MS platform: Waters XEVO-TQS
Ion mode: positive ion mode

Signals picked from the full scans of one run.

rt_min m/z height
5.28 784.120 9.9e6
5.28 810.431 9.8e6
5.28 761.585 9.7e6
5.28 764.658 9.4e6
5.28 783.288 9.3e6
5.28 765.042 9.3e6
5.28 782.904 9.2e6
5.28 765.106 8.9e6
5.28 761.649 8.7e6
5.28 784.312 8.6e6
5.28 765.235 8.4e6
5.28 763.954 7.8e6
5.28 234.731 7.7e6
5.28 764.978 7.5e6
5.28 177.867 7.3e6
5.28 764.786 7.3e6
5.28 280.578 7.3e6
5.28 761.714 7.2e6
5.28 74.187 6.5e6
5.28 781.879 6.4e6
5.32 236.523 1.6e7
5.32 765.170 9.6e6
5.32 178.188 9.6e6
5.32 236.587 9.6e6
5.32 768.820 8.8e6
5.32 235.051 8.8e6
5.32 808.255 8.5e6
5.32 811.072 8.0e6
5.32 764.722 8.0e6
5.32 764.594 7.6e6
5.32 810.175 7.5e6
5.32 236.651 7.0e6
5.32 73.867 6.6e6
5.32 100.380 6.5e6
5.35 145.465 1.2e8
5.35 236.011 6.2e7
5.35 234.090 6.1e7
5.35 236.139 6.0e7
5.35 236.075 5.8e7
5.35 234.282 4.8e7
5.35 236.267 4.7e7
5.35 236.331 3.8e7
5.35 146.105 2.9e7
5.35 236.395 2.8e7
5.35 145.849 2.7e7
5.35 234.410 2.5e7
5.35 234.538 1.3e7
5.35 148.090 1.2e7
5.35 324.566 1.2e7
5.35 144.056 1.2e7
5.35 810.495 9.3e6
5.35 322.902 8.4e6
5.35 235.243 8.0e6
5.35 810.687 7.8e6
5.35 810.623 6.3e6
5.39 147.450 7.2e7
5.39 145.529 6.5e7
5.39 146.361 5.4e7
5.39 235.627 5.4e7
5.39 144.312 4.6e7
5.39 146.297 4.0e7
5.39 145.593 3.3e7
5.39 146.233 3.2e7
5.39 146.041 3.1e7
5.39 144.248 3.1e7
5.39 146.169 3.1e7
5.39 145.977 3.0e7
5.39 145.657 2.8e7
5.39 145.721 2.8e7
5.39 144.184 2.0e7
5.39 234.474 1.7e7
5.39 295.305 1.6e7
5.39 295.177 1.5e7
5.39 147.578 1.5e7
5.39 295.113 1.5e7
5.39 295.049 1.5e7
5.39 294.857 1.5e7
5.39 238.124 1.5e7
5.39 144.120 1.4e7
5.39 294.985 1.4e7
5.39 294.921 1.4e7
5.39 295.433 1.4e7
5.39 148.026 1.4e7
5.39 295.369 1.3e7
5.39 148.154 1.2e7
5.39 768.500 1.2e7
5.39 769.012 1.2e7
5.39 294.792 1.2e7
5.39 294.729 1.1e7
5.39 768.756 1.1e7
5.39 764.210 1.1e7
5.39 768.627 1.0e7
5.39 769.204 1.0e7
5.39 295.497 9.9e6
5.39 294.664 9.7e6
5.39 325.271 9.5e6
5.39 294.600 9.4e6
5.39 767.987 9.1e6
5.39 237.356 9.0e6
5.39 810.303 8.1e6
5.39 810.559 8.0e6
5.39 143.992 7.5e6
5.39 767.923 7.5e6
5.39 811.200 6.8e6
5.39 235.115 5.6e6
5.42 147.514 4.7e7
5.42 295.241 1.4e7
5.42 147.770 1.4e7
5.42 768.115 1.3e7
5.42 147.834 1.3e7
5.42 768.692 1.3e7
5.42 769.460 1.2e7
5.42 768.179 1.2e7
5.42 148.218 1.1e7
5.42 768.243 1.0e7
5.42 768.371 1.0e7
5.42 768.051 1.0e7
5.42 769.076 9.7e6
5.42 769.140 9.7e6
5.42 769.268 9.6e6
5.42 768.948 9.1e6
5.42 769.396 9.1e6
5.42 764.466 9.0e6
5.42 148.346 7.6e6
5.42 769.652 7.3e6
5.42 764.018 7.1e6
5.42 234.987 6.9e6
5.49 762.162 1.9e7
5.49 219.106 1.2e7
5.49 768.307 1.1e7
5.49 324.630 1.1e7
5.49 768.563 1.0e7
5.49 768.884 9.6e6
5.52 324.887 1.1e7
5.52 325.143 9.6e6
5.56 237.996 1.7e7
5.56 768.435 1.5e7
5.56 238.060 1.3e7
5.56 237.676 1.3e7
5.56 324.823 1.2e7
5.56 324.759 1.2e7
5.56 323.094 8.0e6
5.59 233.770 6.2e7
5.59 233.834 6.1e7
5.59 233.898 6.0e7
5.59 235.947 5.9e7
5.59 235.755 5.9e7
5.59 235.883 5.9e7
5.59 235.691 5.7e7
5.59 233.706 5.6e7
5.59 235.819 5.5e7
5.59 233.514 5.4e7
5.59 235.563 5.1e7
5.59 235.499 4.3e7
5.59 233.450 4.0e7
5.59 235.435 3.7e7
5.59 616.133 2.9e7
5.59 616.069 2.5e7
5.59 235.371 2.5e7
5.59 615.877 2.5e7
5.59 615.941 2.5e7
5.59 616.325 2.5e7
5.59 616.261 2.4e7
5.59 615.813 2.4e7
5.59 616.390 2.4e7
5.59 616.005 2.3e7
5.59 616.197 2.2e7
5.59 616.453 2.2e7
5.59 615.685 2.0e7
5.59 616.582 1.8e7
5.59 615.749 1.7e7
5.59 616.517 1.7e7
5.59 237.740 1.6e7
5.59 237.932 1.5e7
5.59 616.646 1.5e7
5.59 616.710 1.5e7
5.59 237.804 1.4e7
5.59 233.322 1.4e7
5.59 616.838 1.3e7
5.59 238.188 1.3e7
5.59 237.420 1.3e7
5.59 237.484 1.2e7
5.59 324.951 1.2e7
5.59 324.695 1.2e7
5.59 235.307 1.1e7
5.59 616.902 1.0e7
5.59 616.966 1.0e7
5.59 322.646 1.0e7
5.59 325.079 9.9e6
5.59 769.332 9.5e6
5.59 616.774 9.4e6
5.59 324.310 8.8e6
5.59 292.680 8.1e6
5.59 323.030 8.0e6
5.59 236.716 6.7e6
5.59 236.651 5.8e6
5.62 227.879 1.3e8
5.62 227.815 1.3e8
5.62 228.519 1.3e8
5.62 227.751 1.2e8
